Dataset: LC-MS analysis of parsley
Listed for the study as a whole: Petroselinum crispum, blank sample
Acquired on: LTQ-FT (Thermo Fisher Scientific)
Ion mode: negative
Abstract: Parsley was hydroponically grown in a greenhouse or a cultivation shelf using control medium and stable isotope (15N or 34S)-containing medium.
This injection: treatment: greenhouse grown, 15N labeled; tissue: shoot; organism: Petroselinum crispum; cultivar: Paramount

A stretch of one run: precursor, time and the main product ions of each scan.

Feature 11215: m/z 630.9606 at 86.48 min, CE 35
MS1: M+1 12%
381.056 <999>,
563.113 <893>,
331.121 <851>,
430.946 <833>,
612.552 <574>,
481.141 <559>,
199.246 <504>,
367.309 <407>,
585.128 <376>,
281.128 <374>,
218.872 <370>,
545.476 <318>,
584.223 <311>,
319.076 <253>,
613.325 <246>,
269.007 <227>,
630.963 <208>,
497.579 <205>,
447.523 <144>,
587.642 <130>,
336.994 <128>,
499.384 <126>

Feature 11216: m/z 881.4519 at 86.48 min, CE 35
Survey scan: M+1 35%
763.161 <999>,
863.048 <893>,
845.801 <485>,
775.585 <360>,
803.692 <325>,
807.765 <305>,
777.590 <290>,
656.968 <197>,
468.841 <169>,
319.161 <164>,
843.159 <144>,
847.494 <143>,
729.773 <132>,
821.301 <126>,
531.389 <123>,
817.292 <113>,
553.816 <108>,
728.052 <101>,
505.181 <92>,
773.583 <92>,
520.047 <87>,
606.743 <82>

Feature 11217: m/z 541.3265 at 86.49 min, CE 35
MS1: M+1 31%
481.324 <999>,
480.711 <94>,
523.505 <49>,
522.612 <40>,
497.369 <24>

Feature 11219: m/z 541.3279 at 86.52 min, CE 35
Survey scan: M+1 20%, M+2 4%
481.227 <999>,
523.454 <27>

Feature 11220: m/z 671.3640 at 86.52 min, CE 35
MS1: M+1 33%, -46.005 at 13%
624.995 <999>,
249.201 <496>,
485.195 <336>,
607.055 <180>,
627.419 <157>,
653.445 <124>,
583.409 <94>,
626.627 <93>,
649.181 <90>,
388.455 <81>,
235.220 <73>,
566.975 <73>,
393.111 <70>,
454.476 <69>,
375.219 <68>,
417.301 <66>,
606.421 <60>,
638.812 <55>,
383.461 <52>,
195.040 <49>,
637.587 <47>,
591.300 <47>

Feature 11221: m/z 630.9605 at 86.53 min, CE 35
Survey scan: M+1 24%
381.032 <999>,
331.018 <879>,
563.189 <806>,
431.214 <477>,
587.314 <440>,
199.228 <398>,
612.628 <369>,
602.573 <336>,
603.213 <322>,
455.527 <294>,
593.418 <290>,
368.866 <278>,
584.277 <255>,
483.294 <254>,
536.982 <236>,
613.349 <216>,
413.505 <196>,
585.079 <193>,
599.363 <190>,
394.414 <190>,
516.319 <187>,
571.308 <182>

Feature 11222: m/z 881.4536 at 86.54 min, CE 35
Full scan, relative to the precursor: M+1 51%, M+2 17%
837.257 <999>,
777.382 <908>,
821.290 <902>,
735.484 <664>,
860.765 <583>,
863.203 <549>,
521.352 <537>,
698.837 <413>,
845.084 <390>,
583.678 <342>,
762.979 <314>,
745.389 <302>,
847.026 <276>,
835.622 <237>,
485.305 <233>,
481.007 <231>,
763.667 <204>,
581.048 <201>,
535.529 <194>,
803.714 <192>,
862.064 <172>,
701.497 <143>

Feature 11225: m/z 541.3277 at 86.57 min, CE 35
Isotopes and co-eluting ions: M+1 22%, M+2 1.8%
482.348 <999>,
481.302 <694>,
524.381 <28>,
523.402 <22>

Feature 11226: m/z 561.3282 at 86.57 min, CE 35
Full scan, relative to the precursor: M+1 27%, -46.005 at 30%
515.045 <999>,
279.322 <680>,
253.199 <117>,
542.437 <79>,
517.025 <73>,
468.907 <68>,
517.752 <61>,
455.260 <44>,
477.456 <38>,
525.232 <36>,
345.209 <34>,
441.732 <28>,
471.295 <27>,
257.322 <27>,
491.189 <26>,
521.399 <24>

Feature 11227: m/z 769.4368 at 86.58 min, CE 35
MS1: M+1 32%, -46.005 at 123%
751.380 <999>,
523.022 <160>,
643.608 <155>,
725.550 <141>,
724.766 <127>,
514.990 <118>,
277.335 <117>,
599.392 <114>,
625.235 <90>,
607.598 <88>,
423.387 <86>,
501.187 <79>,
723.073 <76>,
383.443 <71>,
465.325 <70>,
737.724 <65>,
644.927 <63>,
596.176 <60>,
728.128 <60>,
516.311 <55>,
707.773 <55>,
650.754 <50>

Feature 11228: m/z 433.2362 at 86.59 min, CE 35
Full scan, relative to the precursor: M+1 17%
152.941 <999>,
387.084 <358>,
415.142 <161>,
405.016 <51>,
419.257 <50>,
389.223 <42>,
169.209 <33>,
212.972 <30>,
289.168 <29>,
329.216 <29>,
171.073 <29>,
418.359 <28>,
340.666 <27>,
375.375 <26>,
401.174 <26>,
355.915 <24>,
388.428 <23>,
150.998 <23>,
373.039 <20>

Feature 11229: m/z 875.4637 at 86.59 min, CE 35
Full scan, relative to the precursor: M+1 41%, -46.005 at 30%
829.064 <999>,
733.426 <513>,
417.218 <509>,
724.917 <441>,
821.851 <405>,
379.367 <387>,
443.514 <366>,
567.527 <335>,
810.622 <304>,
830.564 <297>,
815.307 <288>,
857.298 <280>,
526.694 <247>,
855.253 <239>,
523.473 <235>,
770.703 <225>,
532.686 <217>,
658.033 <209>,
405.163 <190>,
768.993 <189>,
805.165 <189>,
836.385 <186>

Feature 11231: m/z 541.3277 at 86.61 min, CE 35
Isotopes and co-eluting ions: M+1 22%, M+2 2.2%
482.300 <999>,
481.234 <906>,
523.552 <25>,
497.250 <23>

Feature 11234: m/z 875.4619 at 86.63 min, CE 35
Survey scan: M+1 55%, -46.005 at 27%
857.672 <999>,
829.198 <856>,
769.266 <617>,
811.995 <573>,
855.042 <569>,
789.742 <496>,
825.238 <435>,
817.647 <434>,
797.862 <344>,
830.592 <310>,
311.282 <300>,
715.251 <278>,
600.207 <275>,
813.182 <267>,
791.011 <243>,
831.352 <222>,
587.313 <201>,
537.334 <179>,
731.706 <178>,
727.559 <135>,
387.447 <124>,
545.184 <113>

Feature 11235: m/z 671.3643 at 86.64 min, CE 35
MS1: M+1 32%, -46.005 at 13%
625.947 <999>,
628.229 <609>,
485.457 <452>,
608.487 <331>,
409.412 <327>,
636.288 <189>,
514.094 <189>,
475.479 <182>,
627.231 <182>,
607.168 <176>,
586.951 <166>,
395.255 <155>,
622.190 <148>,
648.873 <141>,
370.830 <123>,
376.344 <122>,
325.173 <122>,
594.620 <108>,
507.169 <95>,
610.267 <95>,
279.169 <95>,
347.287 <88>

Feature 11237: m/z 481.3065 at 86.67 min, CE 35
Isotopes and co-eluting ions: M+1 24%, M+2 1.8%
255.225 <999>,
225.043 <23>

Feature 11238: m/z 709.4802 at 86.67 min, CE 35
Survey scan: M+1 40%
279.241 <999>,
280.336 <288>,
447.260 <108>,
448.227 <65>,
429.306 <34>

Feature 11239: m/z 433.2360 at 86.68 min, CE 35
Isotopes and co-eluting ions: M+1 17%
152.945 <999>,
387.151 <283>,
170.965 <134>,
415.354 <130>,
389.296 <60>,
151.011 <49>,
417.009 <39>,
397.201 <23>,
307.000 <22>,
285.146 <21>,
392.910 <21>

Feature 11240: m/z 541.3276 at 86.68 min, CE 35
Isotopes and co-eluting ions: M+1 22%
483.351 <999>,
482.330 <262>,
481.374 <131>,
525.108 <30>,
499.400 <20>,
455.401 <20>

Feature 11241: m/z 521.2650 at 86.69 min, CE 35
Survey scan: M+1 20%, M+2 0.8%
434.269 <999>,
433.501 <336>,
152.946 <150>,
503.414 <88>,
507.398 <40>,
504.961 <34>,
454.186 <34>,
437.249 <34>,
464.400 <31>,
476.242 <27>

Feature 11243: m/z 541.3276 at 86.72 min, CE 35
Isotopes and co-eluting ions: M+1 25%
483.332 <999>,
482.340 <323>,
481.289 <96>

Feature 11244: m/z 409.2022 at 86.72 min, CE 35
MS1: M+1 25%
275.206 <999>,
377.202 <650>,
390.237 <314>,
391.304 <216>,
243.039 <74>,
389.382 <62>,
365.262 <50>,
245.127 <29>,
349.237 <28>

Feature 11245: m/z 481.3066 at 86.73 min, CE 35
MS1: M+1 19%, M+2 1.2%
256.316 <999>,
255.270 <726>,
225.103 <40>

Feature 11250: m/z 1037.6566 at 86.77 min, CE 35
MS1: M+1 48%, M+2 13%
705.895 <999>,
481.209 <922>,
541.222 <886>,
993.244 <800>,
861.420 <763>,
371.111 <644>,
952.932 <623>,
455.263 <507>,
683.530 <502>,
977.616 <361>,
978.240 <345>,
893.071 <305>,
667.542 <264>,
931.885 <244>,
1018.820 <244>,
695.131 <129>

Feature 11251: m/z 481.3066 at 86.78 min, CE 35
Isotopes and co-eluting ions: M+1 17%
256.227 <999>,
225.132 <37>

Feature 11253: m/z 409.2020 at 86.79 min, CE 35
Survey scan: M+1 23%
275.061 <999>,
377.184 <647>,
390.393 <343>,
391.318 <188>,
243.183 <80>,
349.299 <31>,
214.976 <27>,
245.188 <27>,
365.256 <26>,
389.218 <23>

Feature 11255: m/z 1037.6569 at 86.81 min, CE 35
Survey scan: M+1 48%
567.243 <999>,
537.305 <712>,
1019.042 <580>,
976.788 <549>,
993.576 <503>,
558.052 <444>,
522.942 <372>,
1005.373 <371>,
616.561 <294>,
1019.674 <270>,
956.187 <216>

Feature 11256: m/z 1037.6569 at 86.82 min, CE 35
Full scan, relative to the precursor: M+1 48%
930.922 <999>,
998.202 <280>,
958.453 <261>,
983.296 <247>,
779.060 <164>,
1020.596 <145>,
891.351 <125>,
992.381 <118>,
489.006 <105>,
678.811 <68>,
598.804 <67>,
933.721 <54>

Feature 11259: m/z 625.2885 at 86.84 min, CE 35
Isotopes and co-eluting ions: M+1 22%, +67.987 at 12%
541.152 <999>,
481.231 <199>,
607.408 <169>,
581.399 <159>,
565.472 <95>,
578.333 <58>,
527.010 <53>,
597.451 <51>,
589.143 <49>,
425.328 <44>,
249.227 <41>,
311.318 <36>,
387.255 <34>,
507.582 <31>,
561.311 <31>,
590.746 <30>,
442.891 <30>,
606.632 <29>,
509.171 <29>,
557.145 <27>,
547.232 <26>,
355.238 <25>

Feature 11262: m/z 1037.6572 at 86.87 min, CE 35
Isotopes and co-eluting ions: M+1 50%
931.106 <999>,
1018.981 <489>,
992.158 <339>,
511.528 <312>,
863.364 <309>,
1010.617 <232>,
774.799 <218>,
755.503 <192>,
967.036 <165>,
765.155 <156>,
934.585 <152>

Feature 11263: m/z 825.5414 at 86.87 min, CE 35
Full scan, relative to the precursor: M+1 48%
766.386 <999>,
765.545 <60>

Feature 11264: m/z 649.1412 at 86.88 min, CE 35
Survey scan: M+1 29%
605.207 <999>,
631.553 <65>,
630.441 <50>,
621.442 <46>,
448.266 <45>,
484.672 <44>,
633.863 <43>,
340.999 <37>,
466.526 <37>,
345.413 <30>,
635.395 <29>,
572.350 <29>,
561.404 <29>,
407.282 <23>,
199.128 <21>

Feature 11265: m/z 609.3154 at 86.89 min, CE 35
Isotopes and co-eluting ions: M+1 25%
591.491 <999>,
549.512 <651>,
541.215 <432>,
565.402 <365>,
573.539 <314>,
523.400 <286>,
548.688 <284>,
562.749 <268>,
481.244 <233>,
547.718 <201>,
409.300 <150>,
543.157 <130>,
502.461 <120>,
511.292 <120>,
537.188 <112>,
433.303 <108>,
505.419 <96>,
358.259 <95>,
579.910 <92>,
513.246 <92>,
322.961 <87>,
284.971 <86>

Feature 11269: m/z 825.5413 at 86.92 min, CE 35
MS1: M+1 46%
766.388 <999>

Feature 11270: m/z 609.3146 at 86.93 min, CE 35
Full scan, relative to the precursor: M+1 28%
447.176 <999>,
549.225 <880>,
591.523 <745>,
565.171 <497>,
567.345 <474>,
563.569 <343>,
284.859 <334>,
590.883 <319>,
409.394 <316>,
565.928 <274>,
573.395 <267>,
407.407 <255>,
594.824 <221>,
592.354 <208>,
312.044 <177>,
331.019 <160>,
425.480 <155>,
461.279 <140>,
537.705 <140>,
541.056 <134>,
449.224 <104>,
481.401 <102>

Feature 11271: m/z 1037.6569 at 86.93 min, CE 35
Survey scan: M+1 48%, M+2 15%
931.649 <999>,
791.330 <873>,
979.810 <583>,
811.482 <481>,
1007.637 <402>,
675.204 <368>,
937.659 <357>,
551.055 <292>,
861.586 <283>,
345.288 <181>,
543.620 <181>

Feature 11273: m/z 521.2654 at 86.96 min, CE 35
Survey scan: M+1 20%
433.287 <999>,
153.009 <81>,
477.483 <40>

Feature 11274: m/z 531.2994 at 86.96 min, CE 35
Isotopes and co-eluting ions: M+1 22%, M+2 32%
481.312 <999>,
281.028 <29>,
331.118 <25>,
495.343 <24>,
477.263 <20>

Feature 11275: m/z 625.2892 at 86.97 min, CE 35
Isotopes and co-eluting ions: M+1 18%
541.261 <999>,
481.458 <186>,
607.557 <152>,
579.176 <105>,
581.546 <103>,
606.804 <87>,
564.708 <52>,
589.346 <50>,
565.484 <46>,
311.313 <30>,
269.109 <30>,
604.905 <29>,
567.470 <29>,
596.775 <28>,
285.301 <27>,
549.287 <23>,
437.300 <21>,
200.900 <21>,
551.451 <20>

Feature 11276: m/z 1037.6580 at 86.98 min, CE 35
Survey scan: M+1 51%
930.940 <999>,
757.220 <288>,
542.921 <258>,
910.397 <183>,
541.230 <157>,
356.213 <137>,
567.928 <111>,
845.058 <110>,
481.327 <102>,
951.085 <84>,
867.328 <57>

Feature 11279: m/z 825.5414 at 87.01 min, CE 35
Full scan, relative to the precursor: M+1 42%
765.424 <999>

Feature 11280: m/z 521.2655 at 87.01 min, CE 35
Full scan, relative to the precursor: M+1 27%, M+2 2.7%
433.242 <999>,
152.975 <91>,
503.483 <30>

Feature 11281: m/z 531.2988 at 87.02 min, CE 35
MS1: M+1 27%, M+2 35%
481.317 <999>,
331.130 <32>,
513.565 <25>

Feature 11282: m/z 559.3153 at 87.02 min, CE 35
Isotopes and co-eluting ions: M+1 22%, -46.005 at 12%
481.393 <999>,
515.429 <397>,
539.662 <104>,
471.286 <84>,
455.079 <78>,
313.254 <65>,
425.210 <60>,
532.259 <53>,
409.359 <53>,
513.195 <52>,
416.471 <50>,
521.285 <44>,
379.231 <44>,
410.424 <42>,
273.320 <38>,
541.016 <36>,
443.114 <34>,
448.543 <34>,
317.381 <34>,
365.427 <28>,
540.275 <28>,
331.090 <26>

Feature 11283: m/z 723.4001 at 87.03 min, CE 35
705.677 <999>,
255.138 <499>,
211.132 <391>,
704.467 <383>,
256.297 <333>,
505.334 <301>,
625.736 <272>,
675.753 <232>,
447.321 <226>,
605.251 <216>,
619.360 <186>,
529.139 <184>,
682.349 <182>,
677.293 <160>,
679.028 <143>,
620.506 <133>,
654.107 <133>,
483.430 <127>,
649.441 <104>,
391.158 <100>,
497.797 <100>,
263.302 <96>

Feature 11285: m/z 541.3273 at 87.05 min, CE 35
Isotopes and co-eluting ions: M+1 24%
481.256 <999>

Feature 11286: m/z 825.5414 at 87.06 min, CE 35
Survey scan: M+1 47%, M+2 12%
765.426 <999>

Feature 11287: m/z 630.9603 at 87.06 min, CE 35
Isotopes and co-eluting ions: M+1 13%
280.763 <999>,
380.843 <806>,
330.954 <641>,
482.916 <606>,
431.073 <468>,
544.328 <372>,
612.469 <343>,
571.141 <305>,
413.083 <303>,
200.131 <288>,
268.984 <272>,
602.410 <270>,
368.946 <266>,
319.018 <259>,
447.206 <242>,
484.484 <238>,
543.237 <224>,
481.004 <223>,
218.932 <215>,
584.336 <179>,
563.303 <168>,
199.216 <161>

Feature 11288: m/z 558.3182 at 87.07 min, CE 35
481.337 <999>,
539.217 <334>,
513.766 <315>,
514.429 <254>,
499.313 <155>,
541.535 <148>,
522.201 <119>,
493.574 <106>,
454.330 <96>,
496.497 <96>,
548.638 <93>,
500.279 <85>,
516.197 <85>,
498.171 <84>,
414.312 <70>,
540.137 <63>,
497.425 <53>,
354.374 <49>,
478.515 <49>,
384.128 <42>,
420.653 <39>,
523.888 <39>

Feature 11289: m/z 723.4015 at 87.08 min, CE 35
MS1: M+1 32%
211.075 <999>,
704.770 <852>,
254.964 <706>,
447.180 <668>,
678.926 <594>,
275.219 <563>,
663.540 <534>,
466.356 <495>,
256.301 <480>,
643.789 <480>,
705.625 <458>,
563.512 <438>,
607.323 <402>,
392.419 <377>,
511.308 <348>,
587.217 <326>,
554.570 <315>,
637.158 <289>,
467.044 <283>,
664.242 <278>,
464.902 <276>,
253.141 <270>

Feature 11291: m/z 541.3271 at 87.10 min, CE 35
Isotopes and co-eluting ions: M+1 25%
481.297 <999>

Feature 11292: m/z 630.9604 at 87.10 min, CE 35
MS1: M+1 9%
381.146 <999>,
199.132 <916>,
281.126 <802>,
330.933 <757>,
432.287 <470>,
597.857 <364>,
585.806 <358>,
318.972 <355>,
591.955 <297>,
219.037 <296>,
563.189 <280>,
583.738 <260>,
547.082 <260>,
584.760 <259>,
369.164 <213>,
532.738 <181>,
449.261 <179>,
482.273 <156>,
349.820 <152>,
448.305 <140>,
586.717 <133>,
431.012 <129>

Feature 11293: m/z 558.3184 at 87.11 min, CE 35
481.391 <999>,
514.126 <470>,
497.576 <198>,
539.562 <193>,
511.201 <121>,
527.844 <82>,
524.046 <61>,
311.174 <61>,
312.327 <59>,
472.375 <58>,
499.147 <52>,
523.039 <51>,
482.348 <50>,
540.412 <41>,
493.509 <40>,
371.803 <38>,
404.406 <37>,
516.141 <36>,
443.281 <35>,
437.390 <33>,
413.283 <33>,
467.321 <31>

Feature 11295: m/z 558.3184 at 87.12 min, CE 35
481.391 <999>,
501.275 <305>,
515.279 <271>,
541.602 <243>,
482.573 <239>,
540.626 <219>,
485.867 <201>,
302.709 <201>,
489.548 <182>,
539.943 <163>,
277.174 <162>,
415.167 <142>,
458.743 <135>,
516.822 <114>,
354.883 <111>,
512.858 <92>,
499.315 <85>,
409.481 <76>,
297.219 <75>,
425.153 <61>,
391.457 <58>,
523.322 <50>

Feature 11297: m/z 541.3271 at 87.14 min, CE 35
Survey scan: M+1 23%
481.315 <999>

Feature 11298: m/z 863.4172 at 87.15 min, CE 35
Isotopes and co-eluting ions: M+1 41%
803.411 <999>,
804.346 <111>,
845.392 <40>

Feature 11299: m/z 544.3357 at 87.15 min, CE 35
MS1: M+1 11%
484.453 <999>,
482.324 <180>,
526.436 <36>,
269.080 <25>,
500.357 <24>,
481.302 <20>

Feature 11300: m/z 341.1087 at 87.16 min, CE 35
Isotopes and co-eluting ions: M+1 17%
323.280 <999>,
178.962 <855>,
183.118 <453>,
325.199 <410>,
297.281 <337>,
184.107 <310>,
322.230 <267>,
279.261 <212>,
184.980 <170>,
305.267 <129>,
113.042 <110>,
276.121 <103>,
161.041 <97>,
143.098 <88>,
299.166 <80>,
269.255 <64>,
280.821 <63>,
283.036 <62>,
119.087 <62>,
100.947 <54>,
130.946 <52>,
267.249 <51>

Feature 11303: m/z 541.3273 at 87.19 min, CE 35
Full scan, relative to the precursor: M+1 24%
481.281 <999>,
482.329 <44>

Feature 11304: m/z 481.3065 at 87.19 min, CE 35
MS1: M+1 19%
255.231 <999>,
225.050 <25>

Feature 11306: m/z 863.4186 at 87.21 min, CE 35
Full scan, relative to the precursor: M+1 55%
803.378 <999>,
804.510 <123>,
845.355 <57>

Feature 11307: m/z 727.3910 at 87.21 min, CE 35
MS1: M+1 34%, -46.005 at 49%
663.226 <999>,
681.504 <683>,
249.185 <228>,
431.414 <131>,
509.128 <128>,
709.436 <110>,
680.902 <107>,
277.237 <103>,
683.121 <93>,
569.296 <82>,
565.290 <79>,
413.371 <76>,
643.122 <76>,
589.204 <75>,
645.388 <72>,
218.047 <72>,
659.296 <64>,
489.194 <58>,
505.518 <58>,
353.219 <54>,
213.171 <54>,
707.012 <54>

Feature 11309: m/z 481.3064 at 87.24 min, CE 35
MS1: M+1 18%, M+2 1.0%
255.242 <999>,
225.109 <30>
